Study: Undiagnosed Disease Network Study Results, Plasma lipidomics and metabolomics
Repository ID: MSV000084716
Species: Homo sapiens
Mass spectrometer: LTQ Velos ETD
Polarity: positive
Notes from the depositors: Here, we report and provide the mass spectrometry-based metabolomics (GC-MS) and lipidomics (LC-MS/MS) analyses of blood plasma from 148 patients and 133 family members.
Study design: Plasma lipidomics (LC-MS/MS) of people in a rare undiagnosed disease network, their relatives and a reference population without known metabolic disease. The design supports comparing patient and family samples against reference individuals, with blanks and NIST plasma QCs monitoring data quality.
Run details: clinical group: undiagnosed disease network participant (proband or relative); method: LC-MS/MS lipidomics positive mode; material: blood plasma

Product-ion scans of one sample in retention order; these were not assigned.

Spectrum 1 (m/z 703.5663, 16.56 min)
{184.0562, 100}  {185.0505, 27}  {186.0547, 10}  {684.5868, 5}  {685.5927, 14}

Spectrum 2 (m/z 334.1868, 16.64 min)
{95.0776, 8}  {99.1210, 24}  {101.1337, 33}  {109.1013, 11}  {115.1472, 24}  {131.1514, 17}  {149.1657, 17}  {157.1819, 17}  {167.1867, 9}  {169.1137, 19}  {171.2044, 18}  {215.2329, 18}  {274.1924, 13}  {278.2195, 10}  {298.3450, 12}  {299.2072, 15}  {316.2598, 59}  {317.2313, 100}

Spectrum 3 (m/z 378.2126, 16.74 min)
{97.1334, 26}  {99.0726, 54}  {101.1227, 31}  {109.1191, 8}  {111.1403, 25}  {113.1459, 29}  {115.0778, 34}  {123.0992, 30}  {138.1766, 12}  {141.1757, 23}  {157.1248, 31}  {171.1779, 11}  {248.2467, 35}  {332.3733, 14}  {342.3103, 10}  {343.2737, 23}  {360.3938, 100}  {361.2985, 76}

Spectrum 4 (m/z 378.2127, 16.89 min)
{99.0246, 43}  {101.1125, 29}  {115.1076, 31}  {123.1136, 16}  {137.1667, 11}  {141.1112, 25}  {142.1889, 13}  {157.0499, 37}  {248.2451, 28}  {302.2795, 13}  {318.3037, 12}  {320.2709, 12}  {332.2805, 12}  {342.3517, 19}  {343.1511, 14}  {359.6694, 11}  {360.2802, 80}  {361.2548, 100}

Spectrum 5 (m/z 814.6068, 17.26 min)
{146.9819, 42}  {184.0735, 51}  {609.4853, 19}  {631.4694, 100}  {755.4626, 12}

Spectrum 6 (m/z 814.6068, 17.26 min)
{629.6154, 10}  {755.5247, 44}  {756.6334, 100}

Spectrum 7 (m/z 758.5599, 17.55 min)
{184.0677, 100}  {185.0317, 25}  {186.0251, 7}

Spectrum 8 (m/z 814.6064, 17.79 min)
{627.5586, 7}  {628.5839, 9}  {629.6113, 55}  {673.6740, 17}  {756.6517, 100}

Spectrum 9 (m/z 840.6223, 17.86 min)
{382.4708, 5}  {502.4601, 4}  {521.5049, 4}  {654.7897, 6}  {655.6464, 16}  {657.5546, 8}  {755.6124, 4}  {780.6723, 11}  {781.6176, 18}  {782.5927, 100}  {783.4553, 4}  {804.5362, 5}  {805.3863, 5}  {822.7143, 28}  {823.6095, 9}

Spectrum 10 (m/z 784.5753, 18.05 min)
{184.0379, 100}  {185.0155, 19}  {724.4858, 12}  {725.4593, 13}

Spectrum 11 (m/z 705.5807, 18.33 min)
{184.0508, 100}  {185.0629, 27}  {186.0680, 11}  {687.6395, 13}

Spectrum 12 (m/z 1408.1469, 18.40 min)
{703.6750, 85}  {704.6204, 100}  {705.6015, 19}  {717.6208, 4}  {718.6552, 5}  {886.7012, 60}  {887.6979, 84}  {888.6887, 19}

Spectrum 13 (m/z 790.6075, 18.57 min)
{184.0773, 16}  {649.5604, 12}  {732.5901, 100}

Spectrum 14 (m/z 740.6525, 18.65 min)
{184.0421, 100}  {185.0251, 23}  {186.0430, 9}  {599.5143, 7}  {710.8033, 9}  {722.7086, 18}

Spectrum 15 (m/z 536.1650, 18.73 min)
{147.0659, 13}  {149.0451, 50}  {167.0555, 6}  {221.0849, 14}  {223.0639, 11}  {239.0952, 5}  {281.0515, 100}  {299.0622, 72}  {326.9665, 12}  {341.0185, 16}  {344.9770, 17}  {359.0290, 12}  {415.0374, 51}

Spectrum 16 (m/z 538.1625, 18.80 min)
{147.0655, 19}  {149.0450, 79}  {151.0417, 23}  {167.0557, 11}  {221.0847, 14}  {223.0658, 14}  {281.0512, 83}  {282.0513, 35}  {283.0484, 100}  {299.0618, 63}  {300.0628, 28}  {301.0590, 70}  {328.9653, 16}  {343.0148, 18}  {346.9737, 22}  {361.0257, 14}  {416.0367, 14}  {417.0350, 89}

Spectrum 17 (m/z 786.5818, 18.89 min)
{184.0736, 100}  {185.0772, 40}  {186.0779, 41}  {187.0814, 8}

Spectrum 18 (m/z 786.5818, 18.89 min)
{184.0439, 100}  {185.0465, 47}  {186.0612, 41}  {187.0309, 9}  {645.4847, 8}  {743.4952, 13}

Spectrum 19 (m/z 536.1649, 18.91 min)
{147.0658, 14}  {149.0451, 52}  {167.0555, 7}  {221.0847, 15}  {223.0638, 10}  {239.0953, 4}  {281.0514, 100}  {299.0621, 75}  {326.9663, 14}  {341.0179, 14}  {344.9771, 19}  {359.0291, 13}  {415.0371, 52}

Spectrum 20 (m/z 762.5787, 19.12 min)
{124.9999, 5}  {184.0736, 100}  {185.0772, 41}  {186.0779, 42}  {187.0814, 10}

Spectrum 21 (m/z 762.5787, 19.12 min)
{184.0313, 100}  {185.0473, 53}  {186.0609, 54}  {187.0354, 13}

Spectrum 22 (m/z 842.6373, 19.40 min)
{146.9817, 28}  {150.8574, 4}  {184.0735, 67}  {332.3343, 4}  {337.9981, 5}  {387.2245, 5}  {431.4482, 4}  {616.3247, 4}  {637.5203, 18}  {659.5011, 100}  {783.4897, 15}

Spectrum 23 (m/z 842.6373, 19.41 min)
{659.6531, 12}  {783.5605, 100}  {784.6599, 51}

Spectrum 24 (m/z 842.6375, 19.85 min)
{184.1308, 10}  {657.6261, 6}  {783.6475, 34}  {784.7101, 100}

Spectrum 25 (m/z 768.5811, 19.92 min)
{184.0586, 100}  {185.0336, 23}  {186.0722, 7}  {527.3666, 7}  {709.5422, 5}

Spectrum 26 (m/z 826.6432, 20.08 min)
{184.0202, 23}  {186.1451, 7}  {462.4716, 9}  {463.8870, 11}  {553.6196, 9}  {627.5970, 13}  {638.2155, 10}  {641.6030, 12}  {672.5498, 7}  {725.5746, 9}  {766.8533, 16}  {767.6766, 100}  {768.6775, 96}  {773.8043, 10}  {791.5106, 8}  {794.6396, 13}  {796.8882, 10}  {808.6798, 11}

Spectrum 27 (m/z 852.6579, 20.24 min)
{283.3008, 10}  {464.5256, 16}  {506.6003, 9}  {646.4334, 6}  {653.5599, 7}  {669.5834, 10}  {728.6114, 5}  {735.6379, 34}  {740.6754, 7}  {775.4207, 6}  {792.6969, 32}  {793.6346, 70}  {794.8654, 100}  {797.1649, 6}  {816.6699, 7}  {833.9756, 7}  {834.7197, 15}  {835.6640, 13}

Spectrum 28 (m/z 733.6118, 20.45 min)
{184.0697, 100}  {185.0508, 26}  {186.1014, 11}  {715.6425, 15}

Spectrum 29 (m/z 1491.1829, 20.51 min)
{731.7092, 58}  {732.7039, 48}  {760.6874, 72}  {761.6825, 59}  {774.7095, 9}  {775.7642, 6}  {943.1840, 9}  {943.7909, 93}  {944.7759, 100}

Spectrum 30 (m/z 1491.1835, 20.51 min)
{731.6074, 47}  {760.5917, 67}  {774.6392, 8}  {943.6379, 100}

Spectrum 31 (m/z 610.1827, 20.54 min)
{149.0450, 14}  {221.0846, 30}  {239.0951, 10}  {266.9993, 10}  {281.0513, 20}  {285.0097, 23}  {299.0621, 14}  {355.0704, 100}  {400.9851, 14}  {415.0372, 10}  {418.9958, 5}

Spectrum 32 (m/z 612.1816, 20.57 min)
{149.0449, 20}  {221.0845, 34}  {222.0850, 11}  {223.0813, 13}  {239.0952, 11}  {266.9987, 10}  {281.0511, 16}  {283.0485, 12}  {285.0097, 20}  {286.0106, 8}  {287.0069, 14}  {299.0617, 12}  {301.0594, 10}  {355.0704, 60}  {356.0708, 41}  {357.0680, 100}  {402.9833, 19}  {417.0349, 11}

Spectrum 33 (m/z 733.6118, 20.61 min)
{184.0736, 100}  {185.0773, 26}  {186.0780, 10}

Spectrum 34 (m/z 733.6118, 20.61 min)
{184.0816, 100}  {185.0759, 28}  {186.0807, 11}  {715.6750, 18}

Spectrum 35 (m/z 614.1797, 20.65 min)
{149.0449, 23}  {151.0418, 18}  {221.0841, 30}  {222.0862, 15}  {223.0813, 31}  {268.9960, 14}  {283.0486, 22}  {285.0109, 13}  {286.0095, 13}  {287.0066, 32}  {301.0597, 19}  {355.0706, 20}  {356.0712, 28}  {357.0683, 100}  {358.0678, 40}  {359.0656, 62}  {402.9833, 13}  {404.9803, 17}

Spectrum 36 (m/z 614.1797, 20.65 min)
{223.0156, 6}  {282.9940, 4}  {355.0822, 20}  {356.0718, 29}  {357.0775, 100}  {358.0783, 44}  {359.0719, 63}  {373.0902, 5}  {375.2286, 4}  {581.1844, 12}  {597.3405, 14}

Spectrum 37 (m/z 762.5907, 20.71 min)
{184.0627, 100}  {185.0502, 28}  {186.0677, 10}

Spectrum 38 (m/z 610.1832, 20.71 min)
{149.0450, 16}  {221.0846, 31}  {239.0953, 9}  {266.9993, 10}  {281.0513, 19}  {285.0098, 22}  {299.0621, 15}  {355.0703, 100}  {400.9850, 15}  {415.0370, 11}  {418.9966, 4}

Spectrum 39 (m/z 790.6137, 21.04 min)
{125.0000, 4}  {184.0736, 100}  {185.0772, 41}  {186.0779, 44}  {187.0815, 9}

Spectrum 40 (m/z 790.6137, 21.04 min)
{184.0535, 100}  {185.0478, 45}  {186.0873, 39}  {187.0990, 7}

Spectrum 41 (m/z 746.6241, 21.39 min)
{184.0382, 91}  {185.0323, 12}  {603.6229, 10}  {604.6272, 15}  {605.5969, 100}  {728.7371, 10}

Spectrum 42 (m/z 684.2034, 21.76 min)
{147.0660, 8}  {149.0452, 32}  {207.0327, 9}  {221.0849, 46}  {223.0641, 7}  {225.0434, 29}  {239.0954, 14}  {266.9998, 10}  {281.0517, 18}  {285.0101, 22}  {299.0623, 14}  {341.0186, 100}  {355.0709, 61}  {359.0291, 78}  {400.9856, 17}  {418.9962, 5}  {429.0895, 30}  {475.0044, 6}

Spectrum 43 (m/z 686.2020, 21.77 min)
{149.0451, 63}  {221.0848, 70}  {222.0851, 20}  {223.0794, 20}  {225.0435, 50}  {239.0952, 21}  {281.0514, 23}  {285.0100, 27}  {341.0184, 97}  {342.0188, 61}  {343.0163, 100}  {355.0706, 58}  {356.0712, 37}  {357.0686, 61}  {359.0290, 81}  {360.0293, 47}  {361.0269, 79}  {431.0876, 40}

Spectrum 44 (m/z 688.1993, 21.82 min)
{149.0448, 47}  {221.0844, 46}  {223.0810, 42}  {225.0430, 30}  {341.0171, 30}  {342.0181, 36}  {343.0152, 100}  {344.0155, 46}  {345.0143, 37}  {357.0683, 68}  {358.0676, 34}  {359.0332, 30}  {359.0580, 30}  {361.0265, 84}  {362.0268, 37}  {363.0226, 32}  {431.0879, 33}  {433.0851, 34}

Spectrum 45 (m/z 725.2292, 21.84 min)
{163.9809, 7}  {386.3448, 9}  {601.6219, 6}  {681.5440, 100}  {682.5233, 45}

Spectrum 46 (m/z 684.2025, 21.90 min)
{147.0658, 9}  {149.0450, 31}  {207.0324, 9}  {221.0845, 46}  {223.0641, 6}  {225.0430, 31}  {239.0950, 15}  {266.9995, 9}  {281.0509, 19}  {285.0097, 21}  {299.0620, 14}  {341.0180, 100}  {355.0703, 60}  {359.0287, 77}  {400.9846, 16}  {418.9968, 4}  {429.0887, 28}  {475.0031, 6}

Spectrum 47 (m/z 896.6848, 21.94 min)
{492.3952, 6}  {836.5407, 12}  {837.6335, 18}  {838.6943, 100}

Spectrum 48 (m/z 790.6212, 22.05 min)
{184.0809, 100}  {185.0397, 17}  {747.5673, 9}

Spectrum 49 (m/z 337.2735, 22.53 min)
{81.1048, 24}  {95.1062, 24}  {97.1044, 16}  {107.1226, 13}  {109.0961, 23}  {119.1507, 9}  {121.1057, 21}  {133.1211, 17}  {137.1619, 12}  {147.1810, 15}  {149.1424, 22}  {151.1775, 9}  {161.1227, 17}  {163.1701, 24}  {189.1793, 12}  {245.2229, 90}  {263.2473, 100}  {319.2937, 50}

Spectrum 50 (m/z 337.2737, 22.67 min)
{95.0972, 29}  {109.0555, 22}  {119.1570, 10}  {123.1468, 19}  {133.1070, 9}  {137.0866, 12}  {147.1693, 11}  {149.1746, 23}  {151.1888, 12}  {161.1639, 15}  {163.1643, 31}  {175.2263, 17}  {179.1354, 11}  {189.1964, 12}  {245.2303, 87}  {263.2257, 100}  {301.2793, 9}  {319.3304, 45}

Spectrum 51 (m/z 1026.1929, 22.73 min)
{906.1686, 11}  {994.1673, 100}  {1010.2210, 32}

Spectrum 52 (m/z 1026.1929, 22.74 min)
{905.0787, 17}  {993.1274, 100}  {1009.0552, 35}

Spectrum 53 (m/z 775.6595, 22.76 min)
{184.0817, 100}  {185.0258, 22}  {186.0071, 7}  {756.6605, 10}  {757.6564, 14}

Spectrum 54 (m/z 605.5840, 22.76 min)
{94.8952, 5}  {94.9839, 5}  {123.0971, 5}  {152.0460, 4}  {159.9449, 5}  {164.9502, 4}  {173.2089, 5}  {210.8383, 5}  {264.2671, 6}  {289.9085, 5}  {299.2585, 100}  {311.3568, 5}  {346.3335, 96}  {424.4987, 4}  {545.8480, 4}  {570.5451, 41}

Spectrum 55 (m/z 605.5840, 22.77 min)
{299.2625, 54}  {346.3574, 42}  {569.8672, 4}  {570.6102, 58}  {588.5552, 100}

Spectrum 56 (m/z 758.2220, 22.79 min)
{147.0659, 16}  {149.0451, 64}  {167.0555, 9}  {184.0736, 15}  {207.0327, 8}  {221.0847, 46}  {225.0433, 29}  {239.0952, 15}  {281.0514, 100}  {285.0099, 13}  {299.0621, 69}  {326.9663, 13}  {341.0183, 68}  {344.9770, 18}  {355.0706, 42}  {359.0289, 53}  {415.0372, 53}  {429.0891, 13}

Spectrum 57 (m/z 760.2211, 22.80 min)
{149.0450, 81}  {184.0735, 74}  {221.0846, 56}  {225.0433, 35}  {281.0513, 100}  {282.0517, 39}  {283.0487, 46}  {299.0620, 74}  {300.0627, 28}  {301.0592, 36}  {341.0184, 57}  {342.0186, 30}  {343.0158, 43}  {355.0706, 37}  {359.0287, 42}  {361.0262, 34}  {415.0373, 34}  {417.0353, 47}

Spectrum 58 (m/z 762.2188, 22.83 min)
{149.0450, 65}  {184.0733, 100}  {221.0845, 37}  {223.0806, 26}  {281.0513, 49}  {282.0511, 32}  {283.0483, 67}  {294.3152, 46}  {299.0618, 37}  {300.0621, 31}  {301.0591, 50}  {342.0182, 30}  {343.0159, 54}  {357.0671, 39}  {361.0270, 45}  {417.0352, 37}  {419.0326, 27}  {638.5850, 35}

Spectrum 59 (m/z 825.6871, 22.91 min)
{184.0536, 100}  {765.7569, 10}  {766.6926, 41}  {795.9773, 6}  {807.7847, 21}

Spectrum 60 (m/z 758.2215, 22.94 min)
{147.0657, 15}  {149.0450, 61}  {167.0556, 7}  {184.0735, 27}  {207.0324, 9}  {221.0845, 44}  {225.0431, 29}  {239.0950, 15}  {281.0513, 100}  {285.0100, 12}  {299.0620, 67}  {326.9657, 11}  {341.0182, 66}  {344.9767, 16}  {355.0703, 39}  {359.0289, 58}  {415.0373, 49}  {429.0890, 11}

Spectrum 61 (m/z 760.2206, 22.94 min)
{149.0449, 38}  {184.0734, 100}  {221.0842, 21}  {225.0429, 14}  {281.0512, 32}  {282.0508, 15}  {283.0481, 17}  {299.0620, 27}  {300.0625, 13}  {301.0591, 13}  {341.0183, 22}  {342.0170, 12}  {343.0174, 17}  {355.0701, 11}  {359.0285, 14}  {361.0280, 14}  {415.0379, 12}  {417.0352, 16}

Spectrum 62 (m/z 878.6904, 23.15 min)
{184.0639, 100}  {185.0432, 19}  {186.0355, 6}

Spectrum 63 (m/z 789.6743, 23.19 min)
{184.0640, 100}  {185.0379, 24}  {186.0730, 7}  {665.7369, 8}  {770.8347, 6}  {771.7648, 20}

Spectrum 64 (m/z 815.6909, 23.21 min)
{184.0488, 100}  {185.0407, 31}  {186.0367, 9}  {797.6927, 30}

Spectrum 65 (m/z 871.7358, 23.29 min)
{250.2480, 7}  {268.1033, 17}  {604.6478, 4}  {633.6293, 8}  {649.0420, 5}  {687.0768, 8}  {688.7020, 100}  {689.7482, 26}  {732.8008, 5}  {787.8808, 16}  {812.6445, 64}  {813.7157, 66}  {827.7259, 6}  {835.8505, 6}  {840.4987, 5}  {853.9385, 13}  {854.7928, 9}  {855.7000, 9}

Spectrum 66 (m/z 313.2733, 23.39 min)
{67.0301, 1}  {81.1023, 4}  {83.0979, 3}  {95.0828, 5}  {97.1289, 2}  {109.1008, 4}  {111.1032, 1}  {123.0974, 3}  {125.1398, 1}  {137.1132, 2}  {151.1860, 1}  {165.1626, 1}  {221.2447, 1}  {239.2647, 11}  {257.2330, 14}  {295.1825, 1}  {313.2771, 100}

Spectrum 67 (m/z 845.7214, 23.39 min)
{102.8914, 6}  {104.8954, 6}  {125.9496, 5}  {163.1091, 5}  {184.0735, 100}  {185.0765, 13}  {186.0776, 11}  {267.1276, 5}  {287.1409, 5}  {440.0225, 5}  {457.7914, 6}  {499.8359, 5}  {506.9896, 5}  {547.6998, 6}  {586.0226, 5}  {731.8627, 6}  {746.2542, 7}  {752.9766, 5}

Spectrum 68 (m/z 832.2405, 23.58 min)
{147.0658, 7}  {149.0450, 29}  {207.0326, 5}  {221.0847, 44}  {225.0432, 17}  {239.0952, 15}  {266.9993, 10}  {281.0514, 44}  {285.0098, 20}  {299.0620, 34}  {326.9660, 5}  {341.0183, 25}  {344.9769, 8}  {355.0705, 100}  {359.0288, 19}  {400.9854, 12}  {415.0372, 24}  {429.0890, 6}

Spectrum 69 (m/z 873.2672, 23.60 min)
{309.3413, 5}  {525.4767, 5}  {689.6801, 35}  {690.5622, 20}  {710.5737, 7}  {735.3623, 6}  {737.7092, 5}  {785.7127, 5}  {796.6009, 6}  {812.8906, 18}  {813.7292, 100}  {814.6880, 60}  {829.6445, 7}  {837.7605, 9}  {843.4170, 12}  {854.8408, 13}  {855.5988, 24}  {856.6619, 15}

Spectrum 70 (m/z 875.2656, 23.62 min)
{184.1794, 41}  {455.5062, 6}  {550.4065, 9}  {577.9009, 7}  {597.7452, 8}  {601.6140, 8}  {655.5443, 12}  {692.7221, 12}  {717.1104, 9}  {758.7104, 8}  {783.4736, 8}  {815.6937, 100}  {816.7993, 70}  {824.9291, 13}  {835.8873, 6}  {838.9375, 9}  {845.4233, 27}  {857.9319, 13}

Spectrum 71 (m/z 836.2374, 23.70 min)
{146.9822, 13}  {149.0450, 8}  {184.0737, 10}  {221.0849, 8}  {223.0812, 4}  {281.0512, 6}  {282.0522, 4}  {283.0482, 6}  {355.0708, 8}  {356.0711, 7}  {357.0683, 14}  {358.0688, 4}  {359.0646, 4}  {417.0344, 4}  {652.6014, 100}  {653.6053, 36}  {776.5953, 36}  {777.5966, 15}

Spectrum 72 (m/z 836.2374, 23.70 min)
{355.1151, 7}  {356.1060, 8}  {357.0663, 16}  {358.1067, 5}  {359.1182, 5}  {776.6819, 100}  {777.6699, 51}

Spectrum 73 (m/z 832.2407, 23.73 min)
{147.0657, 8}  {149.0450, 30}  {184.0736, 32}  {221.0847, 47}  {225.0433, 16}  {239.0949, 14}  {266.9986, 7}  {281.0514, 42}  {285.0098, 19}  {299.0621, 35}  {326.9661, 6}  {341.0184, 25}  {344.9774, 8}  {355.0705, 100}  {359.0289, 20}  {400.9849, 12}  {415.0375, 21}  {429.0872, 5}

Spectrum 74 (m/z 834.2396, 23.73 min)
{147.0667, 5}  {149.0449, 12}  {184.0735, 100}  {221.0846, 16}  {225.0430, 5}  {281.0509, 12}  {283.0482, 6}  {285.0105, 6}  {299.0616, 12}  {300.0617, 5}  {341.0177, 5}  {343.0169, 5}  {355.0701, 22}  {356.0708, 12}  {357.0691, 17}  {415.0357, 4}  {417.0353, 5}
